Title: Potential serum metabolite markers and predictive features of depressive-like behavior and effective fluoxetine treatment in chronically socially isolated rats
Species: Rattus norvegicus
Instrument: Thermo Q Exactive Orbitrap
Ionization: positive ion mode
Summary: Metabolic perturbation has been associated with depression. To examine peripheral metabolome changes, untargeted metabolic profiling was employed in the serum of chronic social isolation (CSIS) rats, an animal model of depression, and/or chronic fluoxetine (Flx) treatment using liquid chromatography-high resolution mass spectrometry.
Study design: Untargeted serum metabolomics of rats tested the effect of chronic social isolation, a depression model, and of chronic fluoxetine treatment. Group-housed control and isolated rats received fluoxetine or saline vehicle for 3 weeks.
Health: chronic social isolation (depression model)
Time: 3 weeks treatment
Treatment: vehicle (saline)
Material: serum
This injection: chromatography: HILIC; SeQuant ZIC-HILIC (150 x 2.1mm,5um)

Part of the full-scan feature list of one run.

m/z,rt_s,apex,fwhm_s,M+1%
202.143,269,6.4e4,17,-
126.055,269,5.1e4,26,-
161.107,269,5.1e4,20,-
122.060,269,4.7e4,76,-
244.263,269,4.3e4,20,-
304.284,269,3.9e4,27,-
83.047,269,3.3e4,40,-
186.076,269,2.6e4,13,-
129.054,269,2.5e4,27,-
163.039,269,1.8e4,23,-
400.115,272,6.5e5,30,20
449.246,272,5.1e5,17,-
244.226,272,4.7e5,26,13
186.221,272,2.6e5,13,-
329.109,272,2.0e5,20,-
196.169,272,1.9e5,17,-
279.115,272,8.6e4,13,-
134.054,272,7.9e4,17,-
272.123,272,7.4e4,17,-
200.091,272,5.0e4,20,-
354.175,272,4.5e4,20,-
309.107,272,3.2e4,13,-
283.121,272,2.9e4,30,-
309.155,272,2.7e4,13,-
278.032,272,2.5e4,30,-
208.097,272,2.4e4,30,-
178.122,272,2.3e4,66,-
178.086,272,2.3e4,20,-
124.087,272,1.9e4,43,-
116.070,276,4.2e5,20,-
290.268,276,3.2e5,30,-
239.120,276,1.6e5,20,-
423.194,276,1.1e5,27,-
134.065,276,9.6e4,23,-
183.068,276,5.4e4,20,-
156.042,276,4.6e4,33,-
328.320,276,4.1e4,17,-
862.622,276,3.0e4,13,-
188.070,276,2.7e4,13,-
236.200,276,2.4e4,20,-
248.112,276,2.1e4,23,-
194.092,276,2.0e4,23,-
246.242,279,6.0e5,13,15
175.086,279,6.0e5,17,11
248.069,279,5.6e5,17,8
83.058,279,5.0e5,27,-
151.086,279,4.3e5,20,7
138.127,279,3.9e5,17,8
312.129,279,3.6e5,13,12
708.140,279,3.1e5,13,28
478.105,279,2.5e5,17,22
150.127,279,2.4e5,13,11
118.065,279,2.3e5,23,-
231.043,279,2.0e5,17,-
498.287,279,1.8e5,20,28
268.103,279,1.6e5,17,-
317.185,279,1.6e5,20,27
180.088,279,1.5e5,13,-
369.383,279,1.5e5,13,-
106.065,279,1.4e5,20,-
515.314,279,1.3e5,30,29
461.078,279,8.9e4,13,-
227.138,279,7.8e4,33,-
133.052,279,6.5e4,17,-
480.277,279,6.0e4,23,-
251.032,279,5.6e4,17,-
462.266,279,5.5e4,23,-
253.024,279,5.2e4,23,-
215.996,279,5.1e4,20,-
135.057,279,5.0e4,23,-
600.373,279,4.7e4,17,36
245.091,279,4.6e4,23,-
218.138,279,4.6e4,13,-
100.039,279,4.3e4,165,-
120.065,279,4.0e4,73,-
157.076,279,3.9e4,23,-
713.094,279,3.7e4,10,-
214.016,279,3.2e4,20,-
117.057,279,2.8e4,30,-
285.143,279,2.7e4,33,-
338.232,279,2.6e4,13,-
136.039,282,4.2e5,20,6
151.123,282,2.1e5,27,11
154.050,282,1.9e5,23,-
374.289,282,1.7e5,13,-
234.006,282,1.4e5,23,-
131.045,282,8.1e4,13,-
115.123,282,3.4e4,13,-
331.212,282,3.2e4,20,-
330.165,282,2.9e4,17,-
134.071,282,2.5e4,36,-
483.060,282,2.5e4,17,-
179.118,282,2.1e4,66,-
291.154,282,1.7e4,17,-
369.085,286,5.3e4,13,-
121.039,289,7.9e5,13,7
297.101,289,2.0e5,27,-
202.216,289,1.8e5,13,-
184.097,289,1.7e5,20,-
140.047,289,9.2e4,17,-
